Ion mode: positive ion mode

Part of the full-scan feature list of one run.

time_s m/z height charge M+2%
1018 549.510 1.6e1 - -
1019 111.017 1.6e1 - -
1019 605.566 2.2e1 - -
1019 149.936 1.2e1 - -
1019 546.497 1.2e1 - -
1019 112.088 1.2e1 - -
1020 211.172 2.8e1 - -
1020 595.593 2.7e1 - -
1020 209.163 1.9e1 - -
1020 601.542 1.7e1 - -
1020 173.135 1.6e1 - -
1020 313.329 1.3e1 - -
1020 384.342 1.5e1 - -
1021 552.536 3.7e1 - -
1021 579.557 2.7e1 - -
1022 393.309 1.9e1 - -
1022 575.407 1.4e1 - -
1022 699.650 1.4e1 - -
1022 112.094 1.4e1 - -
1022 149.025 1.8e1 - -
1022 136.022 1.3e1 - -
1023 182.187 3.8e1 - -
1023 718.717 1.6e1 - -
1023 597.604 1.6e1 - -
1023 129.988 1.5e1 - -
1023 623.615 2.4e1 - -
1023 629.569 2.0e1 - -
1023 532.484 1.8e1 - -
1023 525.495 1.7e1 - -
1023 124.084 1.0e1 - -
1024 562.530 3.6e1 - -
1024 650.662 3.5e1 - -
1024 554.562 3.0e1 - -
1024 217.109 2.9e1 - -
1024 600.544 2.2e1 - -
1024 511.502 1.4e1 - -
1024 568.567 3.9e1 - -
1024 552.546 3.7e1 - -
1024 540.541 3.3e1 - -
1024 229.139 1.9e1 - -
1024 112.111 1.4e1 - -
1025 548.509 3.2e1 - -
1025 173.082 1.1e1 - -
1025 636.630 4.2e1 - -
1025 566.552 4.1e1 - -
1025 579.554 3.3e1 - -
1025 616.575 3.3e1 - -
1025 551.528 2.5e1 - -
1025 570.475 2.3e1 - -
1025 689.628 1.9e1 - -
1025 321.312 1.8e1 - -
1025 597.625 1.7e1 - -
1025 136.026 1.1e1 - -
1025 282.217 9.1e0 - -
1026 589.535 2.6e1 - -
1026 355.279 1.6e1 - -
1026 158.968 1.4e1 - -
1026 552.553 4.2e1 - -
1026 631.588 2.5e1 - -
1026 633.616 2.4e1 - -
1026 523.501 1.9e1 - -
1026 149.932 1.1e1 - -
1026 427.281 9.1e0 - -
1027 648.640 4.0e1 - -
1027 443.331 3.9e1 - -
1027 688.661 3.1e1 - -
1027 603.558 3.0e1 - -
1027 627.558 2.0e1 - -
1027 657.592 1.9e1 - -
1027 526.426 1.8e1 - -
1027 559.493 1.6e1 - -
1027 708.744 1.5e1 - -
1027 331.212 1.3e1 - -
1027 546.487 2.5e1 - -
1027 645.628 1.5e1 - -
1028 581.570 3.3e1 - -
1028 588.540 3.1e1 - -
1028 510.490 2.3e1 - -
1028 732.706 1.3e1 - -
1028 544.482 1.1e1 - -
1028 646.606 3.3e1 - -
1028 587.520 2.3e1 - -
1028 714.654 2.1e1 - -
1029 630.576 3.6e1 - -
1029 553.541 3.3e1 - -
1029 574.520 3.0e1 - -
1029 265.958 2.4e1 - -
1029 378.349 1.2e1 - -
1029 593.568 3.6e1 - -
1029 742.500 3.4e1 - -
1029 103.958 3.2e1 - -
1029 577.538 2.9e1 - -
1029 663.654 2.1e1 - -
1029 698.643 1.9e1 - -
1029 259.155 1.8e1 - -
1029 494.465 1.8e1 - -
1029 700.646 1.7e1 - -
1029 556.564 1.6e1 - -
1030 538.530 3.8e1 - -
1030 644.609 3.7e1 - -
